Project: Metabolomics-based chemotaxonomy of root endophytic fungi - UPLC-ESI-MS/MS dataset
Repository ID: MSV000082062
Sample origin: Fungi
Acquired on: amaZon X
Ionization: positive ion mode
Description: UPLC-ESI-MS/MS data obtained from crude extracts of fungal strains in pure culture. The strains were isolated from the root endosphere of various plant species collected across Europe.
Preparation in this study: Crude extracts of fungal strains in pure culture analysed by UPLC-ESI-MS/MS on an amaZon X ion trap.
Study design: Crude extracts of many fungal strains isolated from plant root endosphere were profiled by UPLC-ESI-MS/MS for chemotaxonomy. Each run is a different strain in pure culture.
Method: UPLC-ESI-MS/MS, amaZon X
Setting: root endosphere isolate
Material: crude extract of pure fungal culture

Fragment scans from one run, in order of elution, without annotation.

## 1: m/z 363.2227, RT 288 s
221.023; 37
275.065; 37
277.088; 12
281.237; 8
291.010; 9
299.068; 15
301.100; 100
302.093; 25
309.174; 10
316.052; 12
318.153; 9
319.077; 24
326.986; 12
343.018; 14
344.121; 19
345.029; 66
345.848; 9
346.052; 8

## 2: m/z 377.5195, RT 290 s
215.060; 8
251.114; 10
255.968; 8
263.078; 13
277.032; 8
291.067; 61
293.043; 63
315.070; 9
317.091; 11
319.076; 9
332.049; 8
333.049; 100
334.067; 12
335.062; 16
358.108; 17
359.091; 33
360.044; 18
361.066; 26

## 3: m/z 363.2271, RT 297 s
217.055; 5
273.128; 17
275.132; 14
276.143; 5
299.120; 13
300.219; 6
301.102; 70
302.125; 17
317.111; 98
318.094; 32
319.111; 38
321.101; 6
326.963; 8
343.149; 19
344.010; 12
345.096; 100
346.086; 33
361.071; 23

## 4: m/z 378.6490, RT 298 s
291.047; 10
308.074; 20
309.026; 100
309.994; 17
333.104; 3
335.050; 3
359.085; 5
361.078; 6

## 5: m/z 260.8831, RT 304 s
121.077; 17
123.094; 16
135.169; 4
145.080; 3
167.039; 32
173.059; 17
175.045; 7
181.007; 6
199.072; 4
201.107; 6
217.053; 7
218.983; 100
241.024; 4
241.203; 3
242.983; 53

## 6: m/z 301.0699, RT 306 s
105.072; 7
143.087; 4
171.171; 5
174.954; 6
189.087; 4
195.019; 6
213.039; 6
217.113; 3
227.127; 7
242.935; 100
244.075; 10
255.105; 44
259.076; 20
273.173; 5
280.733; 7
281.140; 18
282.994; 10

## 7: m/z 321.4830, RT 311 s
167.053; 11
257.126; 13
259.143; 5
261.011; 5
275.101; 100
276.132; 14
277.032; 4
290.064; 3
303.084; 20
304.070; 3
304.986; 4

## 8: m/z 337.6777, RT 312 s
140.993; 11
167.060; 12
181.035; 9
219.090; 66
237.049; 8
257.035; 6
259.179; 8
272.874; 5
273.151; 6
275.096; 53
276.194; 8
293.148; 10
301.084; 7
303.075; 15
319.105; 6
320.727; 7
321.130; 100
323.912; 5

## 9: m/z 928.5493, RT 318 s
317.015; 16
333.007; 14
347.998; 14
360.940; 17
377.981; 15
471.936; 19
473.008; 15
644.036; 72
660.078; 15
734.116; 40
756.083; 72
757.123; 22
869.121; 21
882.189; 16
907.186; 16
908.205; 100
909.203; 28
910.142; 19

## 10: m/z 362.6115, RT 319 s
163.099; 5
243.063; 3
272.980; 4
275.025; 15
276.028; 4
299.134; 14
301.030; 6
302.996; 5
317.078; 100
318.055; 16
319.115; 5
326.174; 5
343.095; 18
344.139; 7
345.188; 10

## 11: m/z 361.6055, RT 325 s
216.991; 3
245.097; 4
249.097; 5
255.084; 5
277.959; 4
299.136; 9
300.057; 8
301.057; 8
317.078; 100
318.066; 18
319.096; 19
325.160; 4
343.117; 10
344.002; 5
345.057; 47

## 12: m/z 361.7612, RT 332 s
163.068; 11
173.020; 3
177.046; 7
186.991; 4
220.969; 6
245.053; 4
272.053; 3
300.984; 6
303.001; 4
317.107; 100
318.139; 8
319.111; 63
343.167; 9
344.052; 13
345.001; 19
345.182; 5

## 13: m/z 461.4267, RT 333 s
140.931; 10
307.051; 16
329.042; 8
343.064; 100
344.104; 47
345.029; 28
373.118; 9
396.969; 14
399.090; 10
416.132; 10
417.049; 17
418.039; 17
425.127; 29
426.267; 18
443.142; 19
444.121; 22
445.077; 17
454.005; 12

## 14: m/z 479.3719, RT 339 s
251.053; 18
343.128; 7
345.103; 59
346.120; 10
361.108; 100
362.102; 19
363.112; 28
435.116; 3
461.131; 7
462.112; 4

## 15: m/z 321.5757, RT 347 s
203.037; 4
219.141; 21
221.047; 5
243.082; 6
257.171; 4
267.063; 5
275.129; 4
285.075; 19
286.123; 5
303.104; 100
304.086; 20

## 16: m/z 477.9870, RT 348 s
343.085; 100
344.102; 17
345.195; 6
361.113; 32
362.050; 4

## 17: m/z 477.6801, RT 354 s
343.100; 100
344.123; 19
345.057; 8
361.083; 55

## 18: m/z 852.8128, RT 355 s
380.328; 4
398.323; 22
399.303; 6
706.377; 100
707.335; 42
708.380; 10

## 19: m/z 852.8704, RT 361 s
398.273; 25
399.269; 5
560.329; 5
706.367; 100
707.351; 54
708.336; 11

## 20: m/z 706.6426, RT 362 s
366.258; 5
379.074; 5
380.064; 9
380.314; 6
381.030; 13
398.283; 48
399.280; 10
560.311; 100
561.316; 33
562.412; 6

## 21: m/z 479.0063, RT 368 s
263.038; 4
277.102; 4
317.190; 3
343.139; 15
345.097; 100
346.108; 19
359.090; 9
361.095; 100
362.082; 19
363.104; 4
435.069; 5
459.198; 5

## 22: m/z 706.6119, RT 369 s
380.302; 8
381.192; 5
398.266; 53
399.266; 12
507.037; 4
551.085; 5
560.304; 100
561.307; 35
562.285; 6
589.047; 4
590.096; 4
643.942; 4
659.007; 4
676.231; 4
687.141; 8
688.336; 15
689.340; 8
690.235; 6

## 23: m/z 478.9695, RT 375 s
343.093; 39
344.139; 7
345.125; 67
346.127; 11
347.125; 23
359.130; 45
360.121; 10
361.103; 100
362.060; 16
363.134; 7
419.094; 12
420.099; 15
435.140; 10
437.131; 12
441.195; 7
459.187; 20
460.174; 6
461.113; 12

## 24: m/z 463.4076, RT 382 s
251.009; 4
301.114; 18
302.073; 3
327.096; 5
345.111; 100
346.153; 24
347.123; 62
401.079; 3
403.197; 5
419.177; 7
445.205; 8

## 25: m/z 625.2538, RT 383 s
321.111; 11
363.963; 11
444.048; 15
460.023; 21
461.113; 19
462.192; 10
463.157; 18
488.082; 100
489.029; 53
507.033; 10
508.119; 9
532.960; 10
535.130; 11
539.115; 10
590.203; 11
606.116; 26
606.869; 11
608.101; 52

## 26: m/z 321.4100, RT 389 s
167.049; 13
257.098; 12
261.028; 5
275.107; 100
276.129; 19
303.075; 14
304.109; 3

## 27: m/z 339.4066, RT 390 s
167.071; 4
275.110; 17
276.162; 4
303.098; 3
321.112; 100
322.132; 16

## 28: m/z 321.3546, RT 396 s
123.092; 4
131.088; 4
167.047; 10
189.109; 4
215.098; 8
236.971; 5
239.243; 4
241.099; 4
256.184; 4
257.145; 19
259.117; 9
261.042; 7
275.099; 100
276.135; 14
277.082; 5
290.115; 8
302.121; 6
303.079; 25

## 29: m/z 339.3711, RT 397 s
135.084; 5
149.084; 4
165.028; 4
166.136; 5
167.026; 11
209.073; 4
227.931; 4
261.103; 4
267.242; 4
275.051; 15
276.101; 12
279.116; 7
294.008; 7
303.151; 13
312.116; 4
320.191; 8
321.131; 100
322.131; 32

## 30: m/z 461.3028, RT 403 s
343.101; 100
344.081; 18
345.080; 15
417.086; 3

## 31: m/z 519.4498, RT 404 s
343.101; 100
344.064; 19
345.094; 4
415.112; 4
459.116; 30
460.115; 8

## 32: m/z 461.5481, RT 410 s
251.043; 3
343.118; 51
344.107; 12
345.090; 100

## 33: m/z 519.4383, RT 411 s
343.081; 100
344.077; 25
345.107; 4
459.162; 38
460.145; 10

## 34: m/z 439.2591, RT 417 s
165.084; 17
181.044; 6
211.074; 26
243.126; 12
259.133; 51
260.147; 10
261.164; 11
269.100; 6
287.115; 100
288.128; 17
305.095; 85
306.215; 5
377.194; 9
403.203; 5
419.116; 15
420.175; 7
421.176; 21
422.210; 7

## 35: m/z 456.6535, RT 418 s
259.141; 5
303.121; 100
304.108; 28
305.101; 26
321.089; 7
322.112; 3
323.152; 15
339.221; 3
420.257; 18
421.063; 87
422.085; 19
423.041; 10
437.167; 17
438.062; 5
438.252; 5
439.161; 23
439.986; 4
441.106; 4

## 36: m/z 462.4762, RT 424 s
303.047; 8
327.121; 6
328.090; 3
343.119; 32
344.109; 7
345.084; 100
346.078; 19
443.288; 4

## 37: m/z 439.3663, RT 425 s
165.071; 18
243.156; 15
257.063; 16
259.093; 25
260.097; 32
287.067; 41
303.095; 20
304.085; 30
305.130; 31
321.072; 100
335.156; 15
393.195; 17
403.192; 54
404.154; 14
420.181; 42
421.225; 96
422.162; 24
423.211; 24

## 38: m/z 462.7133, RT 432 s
285.135; 4
303.140; 4
317.133; 6
319.141; 4
327.102; 29
329.132; 7
343.085; 56
344.107; 11
345.084; 100
346.139; 14
347.160; 9
401.136; 11
417.153; 10
418.172; 5
419.196; 13
426.085; 11
443.231; 6
445.262; 13

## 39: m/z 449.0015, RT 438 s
259.175; 6
269.163; 6
285.155; 4
287.017; 9
305.082; 14
329.166; 19
331.109; 10
385.191; 10
387.215; 100
388.230; 21
389.206; 4
403.202; 20
405.208; 25
406.216; 6
429.178; 12
430.151; 7
431.206; 24
432.169; 8

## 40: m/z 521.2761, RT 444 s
198.989; 5
251.030; 15
345.095; 100
346.065; 18
375.118; 6
459.240; 4
503.124; 3

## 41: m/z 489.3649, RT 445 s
251.019; 20
327.137; 5
343.103; 4
345.139; 100
346.095; 16
347.113; 3

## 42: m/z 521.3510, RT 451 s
199.029; 7
251.010; 12
259.084; 3
287.130; 7
305.111; 11
344.123; 7
345.115; 100
346.177; 16
347.142; 12
361.098; 5
403.159; 4
423.088; 4
461.108; 6
463.146; 3
489.123; 6
503.183; 3
504.235; 5

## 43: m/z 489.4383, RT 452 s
251.034; 19
343.137; 9
344.127; 8
345.096; 100
346.110; 14
347.154; 9
470.260; 4
471.123; 5

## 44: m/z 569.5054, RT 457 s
303.127; 9
353.160; 15
509.259; 100
510.259; 34
511.231; 4

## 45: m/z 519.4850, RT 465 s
199.035; 9
327.197; 3
343.111; 100
344.104; 18
345.092; 10
375.116; 6
441.221; 5
459.163; 33
503.158; 4

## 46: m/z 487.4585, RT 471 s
167.012; 3
305.125; 6
307.164; 5
325.079; 4
343.081; 100
344.105; 20
345.112; 72
427.126; 24
468.330; 3
469.234; 5
471.232; 4

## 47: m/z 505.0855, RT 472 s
199.001; 10
251.009; 21
329.141; 9
331.149; 4
343.103; 100
344.105; 19
345.104; 84
346.115; 22
347.064; 6
389.158; 9
407.159; 6
417.123; 6
443.174; 47
444.174; 10
445.155; 19
461.249; 10
469.163; 9
487.162; 9

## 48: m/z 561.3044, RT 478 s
239.040; 27
251.023; 36
252.010; 6
281.101; 17
327.132; 6
343.115; 16
345.102; 100
346.081; 15
373.167; 5
399.078; 16
400.181; 6
443.164; 46
444.137; 11
445.145; 67
446.186; 12
503.052; 7
541.138; 4
542.306; 7

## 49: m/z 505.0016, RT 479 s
287.107; 5
343.119; 100
344.102; 20
345.098; 10
386.199; 7
387.160; 3
435.208; 9
443.115; 18
444.151; 4

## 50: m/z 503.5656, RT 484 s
343.103; 100
344.110; 18
345.056; 5
443.096; 26
444.124; 3

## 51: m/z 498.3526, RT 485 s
257.101; 11
258.040; 4
259.168; 4
303.114; 100
304.075; 21
305.112; 5
321.085; 51
322.084; 13
323.062; 3
461.988; 5
462.346; 6
462.823; 7
463.066; 6
479.268; 4
480.193; 5
481.047; 46
482.018; 5

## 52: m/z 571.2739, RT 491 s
349.096; 7
393.087; 4
496.946; 3
510.995; 30
512.009; 12
523.977; 4
538.999; 16
539.971; 7
540.926; 9
555.948; 100
556.946; 38
557.961; 9

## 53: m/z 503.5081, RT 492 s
198.966; 18
283.066; 4
285.149; 9
327.105; 7
329.128; 17
343.070; 100
344.092; 16
345.105; 6
359.172; 7
387.076; 3
427.103; 3
443.164; 26
459.185; 11
460.249; 7
461.186; 31
467.192; 4
485.232; 4
487.174; 4

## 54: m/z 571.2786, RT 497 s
383.191; 14
385.180; 10
393.044; 4
409.041; 4
453.167; 7
455.157; 4
511.014; 31
511.962; 14
512.957; 4
527.073; 4
535.079; 4
538.981; 16
539.965; 7
540.902; 9
553.009; 4
555.950; 100
556.949; 30
557.925; 6

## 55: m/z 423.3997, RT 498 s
259.133; 24
261.111; 11
263.185; 12
277.055; 9
278.007; 10
281.155; 16
289.242; 9
295.068; 19
304.110; 11
305.102; 100
306.019; 28
351.131; 21
379.118; 11
395.359; 9
405.108; 33
405.315; 15
406.106; 10
407.211; 15

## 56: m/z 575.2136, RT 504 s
269.192; 11
313.158; 8
387.214; 100
388.196; 20
413.221; 5
431.187; 27
432.173; 7
449.161; 4
457.130; 30
458.111; 5
531.187; 17
532.230; 4

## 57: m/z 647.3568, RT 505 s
199.033; 5
283.114; 14
284.194; 6
377.119; 17
378.036; 5
409.155; 7
427.161; 9
441.158; 42
442.149; 8
453.100; 33
454.098; 9
459.171; 33
460.227; 10
471.136; 48
472.166; 12
603.163; 12
629.124; 100
630.133; 29

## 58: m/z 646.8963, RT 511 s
198.988; 7
281.160; 14
283.149; 5
375.184; 5
425.193; 9
441.226; 13
453.152; 8
457.161; 19
458.074; 5
459.183; 26
469.118; 100
470.111; 26
471.154; 22
503.018; 5
601.198; 12
602.192; 5
629.130; 22
630.104; 6

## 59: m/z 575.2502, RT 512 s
267.195; 11
367.205; 5
385.209; 100
386.213; 44
387.196; 22
389.234; 15
403.204; 9
411.164; 11
429.180; 7
431.194; 8
433.214; 12
455.148; 26
456.175; 13
457.149; 6
485.294; 7
529.188; 27
530.159; 16
531.233; 5

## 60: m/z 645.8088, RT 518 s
281.122; 28
282.098; 7
343.148; 4
425.162; 14
426.134; 4
441.181; 7
457.165; 42
458.128; 7
459.171; 16
469.130; 100
470.121; 18
471.068; 12
503.110; 4
601.133; 17
602.105; 5
629.068; 7

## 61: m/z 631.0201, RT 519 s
283.115; 11
377.109; 19
409.138; 19
425.211; 55
427.183; 11
441.156; 12
443.191; 60
444.176; 12
453.134; 70
454.116; 14
469.136; 21
471.092; 22
569.137; 12
585.098; 9
587.142; 23
611.114; 9
613.127; 100
614.119; 32

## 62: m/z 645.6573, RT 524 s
353.146; 10
509.241; 100
510.205; 30
511.224; 4

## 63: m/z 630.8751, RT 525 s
281.141; 26
283.130; 10
425.182; 30
426.140; 11
441.160; 37
443.175; 73
444.176; 16
453.149; 16
455.105; 20
469.103; 100
470.171; 23
471.151; 25
493.238; 22
585.159; 15
587.203; 15
611.145; 10
613.113; 44
614.095; 24

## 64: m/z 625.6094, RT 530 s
225.136; 7
271.157; 13
287.067; 6
289.151; 8
303.140; 28
304.106; 11
429.121; 23
430.163; 7
431.138; 15
447.114; 80
447.812; 5
448.164; 25
588.894; 6
606.111; 15
606.507; 15
607.055; 100
607.682; 5
607.993; 13

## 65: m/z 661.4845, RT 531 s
298.015; 35
351.143; 30
398.047; 22
441.203; 26
445.186; 29
459.071; 21
485.130; 22
486.003; 53
499.202; 51
500.189; 22
517.026; 38
518.048; 31
519.040; 39
535.043; 25
545.281; 25
628.032; 22
629.111; 40
630.005; 100

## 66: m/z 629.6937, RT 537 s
281.113; 39
282.129; 7
325.157; 5
343.118; 10
411.158; 5
425.164; 33
426.177; 7
441.189; 100
442.158; 28
443.215; 18
469.113; 91
470.139; 20
471.105; 7
503.135; 9
569.124; 9
585.161; 55
586.148; 18
611.083; 6

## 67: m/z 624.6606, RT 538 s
257.169; 5
303.135; 17
304.119; 7
429.117; 50
430.118; 14
431.050; 5
447.108; 100
448.087; 24
449.042; 4
588.489; 5
589.057; 26
590.097; 6
591.073; 5
606.208; 8
606.517; 9
607.030; 66
607.590; 5
608.096; 9

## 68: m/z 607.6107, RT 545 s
191.147; 8
223.178; 6
241.199; 12
259.132; 8
277.173; 100
278.211; 28
279.171; 7
293.202; 8
295.172; 89
295.985; 5
296.273; 11
354.206; 5
429.169; 6
447.056; 6
553.354; 17
571.303; 11
589.344; 54
590.356; 18

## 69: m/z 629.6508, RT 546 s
199.054; 12
281.111; 5
409.161; 35
410.180; 9
441.167; 100
442.180; 26
443.197; 15
453.123; 49
454.145; 13
459.148; 7
469.126; 16
485.098; 26
486.193; 7
553.143; 7
585.144; 17
586.175; 7
597.065; 57
598.106; 16

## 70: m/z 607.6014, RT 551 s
241.063; 18
277.249; 24
287.132; 29
295.196; 20
303.106; 19
385.213; 10
401.190; 14
411.071; 10
413.136; 64
429.115; 20
431.100; 100
432.110; 16
447.107; 58
463.245; 12
571.263; 12
588.131; 23
589.147; 74
590.066; 18

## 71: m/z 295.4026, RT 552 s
135.141; 3
147.012; 3
157.081; 11
161.126; 8
163.113; 4
165.133; 4
175.072; 12
179.117; 5
231.104; 6
241.168; 6
249.170; 3
259.179; 10
277.151; 100
278.217; 4

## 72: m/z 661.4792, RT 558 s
297.148; 4
441.174; 70
442.188; 21
453.135; 22
471.208; 5
485.151; 57
486.147; 18
533.163; 5
543.193; 4
585.126; 21
586.119; 5
617.182; 7
629.122; 100
630.137; 33
631.138; 5
641.190; 8
642.256; 15
643.184; 12

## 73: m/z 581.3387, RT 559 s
251.045; 39
259.004; 4
327.082; 5
343.121; 14
344.110; 20
345.107; 100
346.144; 23
347.061; 10
435.118; 7
436.179; 5
439.070; 10
445.153; 21
471.054; 5
519.196; 13
545.070; 6
548.936; 19
549.873; 7
563.172; 7

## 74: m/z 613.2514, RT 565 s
183.119; 7
265.116; 6
279.190; 13
291.142; 6
297.200; 18
409.199; 10
425.177; 100
426.195; 27
427.241; 12
437.167; 8
443.138; 13
453.149; 34
454.108; 6
469.141; 6
569.167; 20
570.207; 10
576.921; 6
593.289; 9
